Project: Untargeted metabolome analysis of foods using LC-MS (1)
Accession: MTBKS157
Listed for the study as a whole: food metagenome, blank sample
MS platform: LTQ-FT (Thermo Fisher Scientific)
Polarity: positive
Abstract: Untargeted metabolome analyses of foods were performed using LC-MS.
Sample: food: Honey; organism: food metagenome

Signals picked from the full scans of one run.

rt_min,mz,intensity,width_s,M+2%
66.66,747.086,1.0e4,103,-
66.66,360.238,9.1e3,336,-
66.70,397.237,1.1e4,218,-
66.70,331.190,7.9e3,21,-
66.70,383.258,6.0e3,175,-
66.70,328.166,5.2e3,13,-
66.70,367.208,5.0e3,24,-
66.73,517.715,9.7e3,42,-
66.73,427.211,7.4e3,134,-
66.73,353.226,5.5e3,11,-
66.84,343.124,4.1e3,14,-
66.89,392.228,4.2e3,26,-
66.93,217.180,1.1e4,21,-
66.93,290.094,5.0e3,33,-
66.93,283.263,4.3e3,124,-
66.98,1120.617,1.0e4,31,-
67.05,677.020,9.8e3,252,-
67.05,839.156,6.4e3,26,-
67.05,380.226,5.1e3,68,-
67.05,327.216,4.8e3,78,-
67.05,351.213,4.8e3,144,-
67.09,357.245,1.6e4,345,-
67.09,242.284,9.2e3,15,-
67.17,843.091,1.4e4,85,-
67.17,959.671,9.3e3,42,-
67.17,411.193,4.0e3,21,-
67.20,369.221,5.6e3,15,-
67.20,371.222,5.0e3,44,-
67.24,517.317,1.0e4,19,-
67.24,962.232,9.1e3,9,-
67.27,343.295,5.3e3,23,-
67.32,375.256,5.3e3,37,-
67.40,336.239,5.2e3,34,-
67.43,967.418,1.1e4,132,-
67.43,343.212,4.4e3,22,-
67.48,750.201,1.3e4,140,-
67.48,360.149,1.2e4,39,-
67.48,518.833,6.6e3,20,-
67.53,402.248,2.4e4,17,-
67.53,367.210,2.4e4,20,-
